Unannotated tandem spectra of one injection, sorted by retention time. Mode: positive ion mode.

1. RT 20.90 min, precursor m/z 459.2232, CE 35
135.1004=4
155.0877=6
193.1586=63
211.2102=100
212.9288=5
231.1081=27
249.0353=3
306.2506=6
405.2433=3
413.0836=4
415.2632=3
423.1831=5
440.1862=3
441.1169=10

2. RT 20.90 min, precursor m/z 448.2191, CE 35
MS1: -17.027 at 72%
195.1414=100
204.2445=30
236.1382=96
287.1507=39
316.1648=88
318.9581=30
388.2152=46
404.1795=59
406.9438=91
412.1356=35
416.3528=35
420.2346=44
428.9674=69
430.1369=97

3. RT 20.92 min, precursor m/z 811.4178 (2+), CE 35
666.0362=12
680.0782=44
680.9343=7
722.5742=14
736.6227=100
737.5543=14
788.1130=18
793.1458=6
802.0054=5
1065.4939=6
1066.5095=5
1164.5281=15
1165.5762=8
1221.5413=7

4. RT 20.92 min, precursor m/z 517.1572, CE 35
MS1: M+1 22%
295.0256=12
351.2218=23
411.1378=10
419.7158=100
435.8504=25
452.9559=19
471.0121=43
472.0105=16
473.0643=26
498.4133=10
499.2156=39
501.2053=20
502.0887=25
507.8268=16

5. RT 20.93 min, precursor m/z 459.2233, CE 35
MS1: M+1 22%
145.1037=4
155.1195=3
193.1171=54
211.2147=100
212.8820=5
231.0221=24
249.0106=7
306.2549=10
403.0261=4
413.0891=5
415.2810=4
423.1442=3
440.3782=4
441.2204=9

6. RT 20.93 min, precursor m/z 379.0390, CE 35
309.9647=31
310.9643=100

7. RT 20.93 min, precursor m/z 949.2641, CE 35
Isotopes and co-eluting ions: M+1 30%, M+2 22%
498.2393=44
543.7575=39
560.8448=53
588.1812=42
621.6353=60
742.6824=53
757.1540=48
786.1595=85
787.2748=57
803.7140=32
917.2914=60
926.6363=60
931.4767=36
935.5913=100

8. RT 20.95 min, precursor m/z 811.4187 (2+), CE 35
666.0584=13
680.1246=50
681.0826=7
722.6796=12
727.8382=5
736.5659=100
737.4428=16
788.1384=17
793.4449=6
802.0383=5
1065.5204=8
1164.4995=17
1165.5353=8
1221.6150=7

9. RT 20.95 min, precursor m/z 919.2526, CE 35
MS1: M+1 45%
487.3315=31
548.1681=28
656.1500=36
738.4023=25
747.3660=39
757.0716=32
758.5338=39
811.9885=25
822.4004=29
869.5692=45
874.4881=31
880.4927=100
895.9087=25
900.6479=26

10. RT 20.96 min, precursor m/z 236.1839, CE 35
86.0746=100
87.0886=57
151.1632=4
166.0903=38
221.1497=1

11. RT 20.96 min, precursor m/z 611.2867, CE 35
195.1044=13
236.0983=6
366.2200=12
369.1565=8
397.2705=45
398.2713=100
399.3398=14
437.1780=14
448.2346=42
449.2267=99
450.2951=22
578.2147=32
579.2697=10
593.2676=7

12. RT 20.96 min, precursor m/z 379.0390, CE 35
309.9684=35
310.9378=100
360.2391=1

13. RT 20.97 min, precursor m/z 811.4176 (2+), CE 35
666.0730=12
680.0649=48
681.0975=7
722.3895=8
723.0678=9
736.6033=100
737.5004=18
787.8305=8
788.5873=8
793.2042=7
1065.5005=6
1164.5221=18
1165.5199=10
1221.5706=6

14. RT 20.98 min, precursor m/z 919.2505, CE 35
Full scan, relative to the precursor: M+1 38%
365.2565=43
445.1426=57
577.7139=83
710.7447=40
728.7897=35
769.9979=52
813.0949=100
822.8972=42
835.0038=34
860.1505=43
887.5389=39
897.3281=56
900.0788=49
901.1347=60

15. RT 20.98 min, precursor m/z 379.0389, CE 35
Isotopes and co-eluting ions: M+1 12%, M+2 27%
309.9924=35
311.0150=100
360.4433=1

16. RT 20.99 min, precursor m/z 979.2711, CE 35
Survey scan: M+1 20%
307.2484=29
478.4608=30
562.8484=67
679.2774=41
717.0421=30
770.0818=50
776.7547=46
817.2286=51
837.6263=26
917.5548=100
935.2714=62
942.6895=77
955.7228=34
960.6999=74

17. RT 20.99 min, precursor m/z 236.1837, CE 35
86.0832=100
87.0624=56
151.1629=5
166.1052=43
207.9829=2
221.2090=1

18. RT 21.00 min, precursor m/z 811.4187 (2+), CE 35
666.0633=17
679.8275=43
680.5117=54
722.6685=20
736.3713=100
737.1055=95
788.1125=29
789.0380=9
793.2106=15
801.7813=13
1065.5361=13
1164.5625=28
1165.5095=18
1221.5820=11

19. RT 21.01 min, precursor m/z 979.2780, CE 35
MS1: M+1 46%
443.9564=30
586.2668=32
654.7239=32
689.7360=31
781.1097=43
816.5217=100
838.0925=78
853.1435=30
855.3430=41
861.2572=31
881.5832=48
958.5555=33
960.6084=31
962.0522=37

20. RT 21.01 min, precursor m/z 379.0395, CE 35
309.9960=43
310.9728=100

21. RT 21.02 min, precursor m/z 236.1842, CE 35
86.0831=100
87.0727=60
151.0672=5
166.0792=42
191.9731=1
220.9589=2

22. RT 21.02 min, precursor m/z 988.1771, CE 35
496.3965=11
554.2727=12
624.3381=14
663.6654=9
732.0464=26
809.7217=20
824.4276=34
825.2935=10
919.6232=14
928.4359=100
957.2588=10
965.9132=7
969.1108=17
976.2239=6

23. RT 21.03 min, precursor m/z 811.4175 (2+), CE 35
666.0147=17
679.7967=40
680.5193=47
722.5967=19
727.9909=12
736.2649=89
737.0100=100
788.1512=29
793.5278=14
801.7701=8
1065.4766=10
1164.5388=25
1165.5731=13
1221.5336=12

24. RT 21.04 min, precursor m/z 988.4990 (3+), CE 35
554.3040=18
624.2944=15
731.9844=15
810.1532=15
824.4224=18
919.7084=10
928.5997=68
1069.9993=18
1105.5747=8
1107.4955=32
1344.4930=17
1395.8093=100
1500.5905=20
1855.9308=21

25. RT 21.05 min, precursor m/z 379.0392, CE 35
310.0093=36
310.9667=100
361.1183=1

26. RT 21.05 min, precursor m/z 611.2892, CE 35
195.0865=13
196.0741=6
366.2427=12
369.1897=9
397.3368=49
398.2786=94
399.2439=18
436.3149=7
437.2571=11
448.2493=38
449.2670=100
450.3289=16
578.2313=35
579.3513=8

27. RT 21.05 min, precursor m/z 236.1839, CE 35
86.0693=100
87.0641=58
151.0728=5
166.1787=40
221.1668=3

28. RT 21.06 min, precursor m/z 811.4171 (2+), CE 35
666.0903=11
680.0773=43
680.9445=11
722.4376=7
723.1374=8
736.5880=100
737.5137=20
787.9175=8
788.5714=10
793.2067=6
1065.5090=7
1164.5364=14
1165.5437=10
1221.6173=5

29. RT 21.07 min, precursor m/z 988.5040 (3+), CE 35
554.3922=29
624.3438=13
731.8236=11
810.0215=14
824.3308=22
928.5304=100
1070.0490=28
1105.4393=12
1107.4937=37
1344.4437=29
1395.6359=99
1396.2889=20
1500.6283=21
1855.7889=35

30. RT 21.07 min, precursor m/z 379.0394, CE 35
309.9748=33
310.9645=100
361.1393=1

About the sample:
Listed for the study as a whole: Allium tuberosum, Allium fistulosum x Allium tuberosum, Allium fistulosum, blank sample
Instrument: LTQ-FT (Thermo Fisher Scientific)
This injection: tissue: leaf; organism: Allium fistulosum x Allium tuberosum; cultivar: Nakamidori
Title: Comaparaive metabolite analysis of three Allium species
